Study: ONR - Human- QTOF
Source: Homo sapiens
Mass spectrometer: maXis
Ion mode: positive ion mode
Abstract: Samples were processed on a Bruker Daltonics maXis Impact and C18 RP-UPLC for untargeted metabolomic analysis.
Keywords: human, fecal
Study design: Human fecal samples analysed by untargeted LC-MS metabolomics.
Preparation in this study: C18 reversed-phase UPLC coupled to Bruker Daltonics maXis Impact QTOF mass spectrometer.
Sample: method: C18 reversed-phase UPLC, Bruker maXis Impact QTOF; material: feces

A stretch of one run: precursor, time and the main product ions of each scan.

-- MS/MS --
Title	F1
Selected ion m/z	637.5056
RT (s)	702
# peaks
MZ=283.264|INT=6
MZ=634.439|INT=5
MZ=635.447|INT=14
MZ=635.945|INT=7
MZ=637.506|INT=999

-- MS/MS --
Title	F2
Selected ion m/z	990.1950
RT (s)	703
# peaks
MZ=117.091|INT=11
MZ=175.132|INT=10
MZ=215.146|INT=6
MZ=786.051|INT=7
MZ=909.666|INT=8
MZ=960.670|INT=6
MZ=986.611|INT=9
MZ=987.686|INT=18
MZ=988.210|INT=21
MZ=990.195|INT=999

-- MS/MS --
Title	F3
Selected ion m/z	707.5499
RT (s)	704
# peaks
MZ=704.509|INT=15
MZ=705.514|INT=13
MZ=707.549|INT=999

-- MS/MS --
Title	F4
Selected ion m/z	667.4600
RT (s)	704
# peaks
MZ=117.090|INT=11
MZ=175.134|INT=12
MZ=311.294|INT=5
MZ=523.477|INT=16
MZ=524.486|INT=6
MZ=664.457|INT=10
MZ=664.522|INT=12
MZ=665.541|INT=60
MZ=667.459|INT=999

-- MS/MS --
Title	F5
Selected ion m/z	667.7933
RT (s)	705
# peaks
MZ=175.136|INT=6
MZ=311.299|INT=7
MZ=523.483|INT=11
MZ=664.443|INT=8
MZ=664.525|INT=30
MZ=665.446|INT=7
MZ=665.538|INT=57
MZ=665.975|INT=7
MZ=666.110|INT=8
MZ=667.793|INT=999

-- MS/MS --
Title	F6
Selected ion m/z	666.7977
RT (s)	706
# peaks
MZ=117.091|INT=37
MZ=175.135|INT=42
MZ=311.299|INT=33
MZ=523.473|INT=103
MZ=663.455|INT=77
MZ=663.521|INT=904
MZ=664.439|INT=94
MZ=664.528|INT=590
MZ=664.946|INT=40
MZ=666.794|INT=999

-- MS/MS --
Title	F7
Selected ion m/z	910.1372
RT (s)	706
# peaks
MZ=131.106|INT=29
MZ=193.135|INT=12
MZ=906.572|INT=20
MZ=907.609|INT=20
MZ=908.126|INT=17
MZ=908.627|INT=63
MZ=910.138|INT=999

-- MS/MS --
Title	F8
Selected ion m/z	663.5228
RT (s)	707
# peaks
MZ=117.092|INT=21
MZ=175.133|INT=37
MZ=233.180|INT=27
MZ=291.218|INT=13
MZ=313.201|INT=18
MZ=371.245|INT=14
MZ=523.477|INT=41
MZ=660.479|INT=37
MZ=661.477|INT=36
MZ=663.522|INT=999

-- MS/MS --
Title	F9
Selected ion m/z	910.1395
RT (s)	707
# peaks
MZ=189.153|INT=9
MZ=906.612|INT=10
MZ=907.580|INT=10
MZ=907.642|INT=13
MZ=908.628|INT=48
MZ=910.140|INT=999

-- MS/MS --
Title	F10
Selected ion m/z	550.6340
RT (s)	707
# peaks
MZ=250.255|INT=56
MZ=264.269|INT=102
MZ=265.274|INT=27
MZ=278.286|INT=52
MZ=296.297|INT=21
MZ=298.349|INT=42
MZ=479.327|INT=54
MZ=480.330|INT=23
MZ=547.369|INT=23
MZ=550.633|INT=999

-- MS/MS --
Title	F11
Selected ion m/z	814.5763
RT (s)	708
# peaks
MZ=115.113|INT=6
MZ=501.309|INT=8
MZ=810.657|INT=18
MZ=811.594|INT=83
MZ=812.599|INT=48
MZ=814.576|INT=999

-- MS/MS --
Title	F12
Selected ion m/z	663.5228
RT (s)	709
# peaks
MZ=81.032|INT=18
MZ=117.092|INT=48
MZ=175.134|INT=60
MZ=215.144|INT=20
MZ=233.178|INT=33
MZ=487.332|INT=23
MZ=523.473|INT=51
MZ=660.477|INT=46
MZ=661.468|INT=44
MZ=663.522|INT=999

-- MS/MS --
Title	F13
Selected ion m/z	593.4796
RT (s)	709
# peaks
MZ=590.434|INT=6
MZ=591.378|INT=6
MZ=591.418|INT=12
MZ=591.924|INT=9
MZ=593.480|INT=999

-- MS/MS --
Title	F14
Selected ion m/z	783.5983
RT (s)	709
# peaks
MZ=730.168|INT=20
MZ=779.602|INT=64
MZ=779.860|INT=19
MZ=780.201|INT=19
MZ=780.540|INT=57
MZ=780.611|INT=135
MZ=781.542|INT=75
MZ=781.608|INT=59
MZ=782.036|INT=30
MZ=783.601|INT=999

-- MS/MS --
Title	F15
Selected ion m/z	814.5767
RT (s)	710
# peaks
MZ=173.155|INT=13
MZ=501.310|INT=7
MZ=585.400|INT=5
MZ=810.655|INT=34
MZ=811.599|INT=53
MZ=811.653|INT=30
MZ=812.601|INT=35
MZ=814.577|INT=999

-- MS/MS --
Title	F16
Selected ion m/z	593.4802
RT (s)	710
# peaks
MZ=590.437|INT=5
MZ=591.415|INT=8
MZ=593.480|INT=999

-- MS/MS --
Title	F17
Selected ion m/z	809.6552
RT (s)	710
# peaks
MZ=81.032|INT=10
MZ=115.113|INT=20
MZ=173.154|INT=36
MZ=501.309|INT=24
MZ=585.407|INT=18
MZ=806.553|INT=14
MZ=806.595|INT=15
MZ=807.542|INT=26
MZ=807.632|INT=15
MZ=809.655|INT=999

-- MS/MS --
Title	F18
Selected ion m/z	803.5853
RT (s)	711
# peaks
MZ=115.113|INT=525
MZ=117.093|INT=231
MZ=173.155|INT=999
MZ=185.135|INT=124
MZ=231.197|INT=277
MZ=283.267|INT=164
MZ=369.266|INT=172
MZ=429.286|INT=150
MZ=800.060|INT=127
MZ=801.572|INT=190

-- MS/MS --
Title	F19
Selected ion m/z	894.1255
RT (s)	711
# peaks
MZ=73.065|INT=9
MZ=131.107|INT=10
MZ=193.132|INT=13
MZ=814.575|INT=48
MZ=815.079|INT=30
MZ=815.596|INT=12
MZ=891.564|INT=9
MZ=892.146|INT=11
MZ=892.612|INT=43
MZ=894.125|INT=999

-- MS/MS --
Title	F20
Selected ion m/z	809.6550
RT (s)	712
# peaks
MZ=115.113|INT=23
MZ=117.093|INT=11
MZ=173.155|INT=32
MZ=501.311|INT=24
MZ=585.398|INT=11
MZ=806.562|INT=11
MZ=806.625|INT=25
MZ=807.545|INT=22
MZ=807.885|INT=10
MZ=809.654|INT=999

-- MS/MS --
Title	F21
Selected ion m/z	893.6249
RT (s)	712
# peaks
MZ=99.079|INT=9
MZ=157.124|INT=19
MZ=814.568|INT=25
MZ=815.078|INT=29
MZ=815.593|INT=9
MZ=890.610|INT=10
MZ=891.254|INT=8
MZ=891.646|INT=11
MZ=892.104|INT=12
MZ=893.624|INT=999

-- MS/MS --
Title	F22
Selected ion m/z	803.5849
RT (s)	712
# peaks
MZ=115.112|INT=604
MZ=117.093|INT=214
MZ=173.155|INT=999
MZ=174.159|INT=119
MZ=185.136|INT=214
MZ=214.158|INT=119
MZ=231.198|INT=208
MZ=371.246|INT=175
MZ=429.289|INT=135
MZ=487.327|INT=140

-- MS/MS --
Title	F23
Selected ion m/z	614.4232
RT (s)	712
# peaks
MZ=479.322|INT=32
MZ=529.409|INT=17
MZ=611.343|INT=16
MZ=611.522|INT=19
MZ=612.348|INT=19
MZ=612.413|INT=15
MZ=612.530|INT=26
MZ=614.422|INT=999

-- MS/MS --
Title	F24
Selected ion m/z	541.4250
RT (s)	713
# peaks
MZ=195.104|INT=27
MZ=256.267|INT=28
MZ=273.182|INT=96
MZ=274.180|INT=31
MZ=284.296|INT=88
MZ=287.198|INT=999
MZ=288.201|INT=242
MZ=299.200|INT=102
MZ=522.522|INT=33
MZ=541.422|INT=204

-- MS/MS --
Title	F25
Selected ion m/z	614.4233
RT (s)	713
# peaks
MZ=371.168|INT=19
MZ=479.327|INT=46
MZ=611.510|INT=36
MZ=612.415|INT=18
MZ=612.921|INT=21
MZ=614.424|INT=999

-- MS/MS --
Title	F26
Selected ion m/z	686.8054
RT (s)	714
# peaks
MZ=164.007|INT=27
MZ=523.473|INT=35
MZ=545.458|INT=22
MZ=667.457|INT=57
MZ=667.797|INT=59
MZ=668.128|INT=35
MZ=683.548|INT=94
MZ=684.459|INT=40
MZ=684.540|INT=49
MZ=686.806|INT=999

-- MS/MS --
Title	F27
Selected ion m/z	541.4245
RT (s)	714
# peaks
MZ=266.287|INT=33
MZ=273.186|INT=58
MZ=282.281|INT=20
MZ=287.198|INT=999
MZ=288.200|INT=150
MZ=299.198|INT=83
MZ=522.530|INT=24
MZ=539.275|INT=40
MZ=541.425|INT=107

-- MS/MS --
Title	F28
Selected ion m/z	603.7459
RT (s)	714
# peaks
MZ=325.214|INT=106
MZ=327.227|INT=78
MZ=329.157|INT=35
MZ=601.385|INT=30
MZ=601.469|INT=32
MZ=601.549|INT=27
MZ=603.746|INT=999

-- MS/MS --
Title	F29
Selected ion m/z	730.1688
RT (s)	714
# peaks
MZ=685.439|INT=273
MZ=686.441|INT=328
MZ=687.449|INT=133
MZ=726.493|INT=92
MZ=726.573|INT=57
MZ=726.828|INT=64
MZ=727.562|INT=191
MZ=728.486|INT=61
MZ=728.558|INT=97
MZ=730.168|INT=999

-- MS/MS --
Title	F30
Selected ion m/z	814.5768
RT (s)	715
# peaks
MZ=173.155|INT=8
MZ=810.657|INT=14
MZ=811.597|INT=8
MZ=811.657|INT=16
MZ=814.576|INT=999
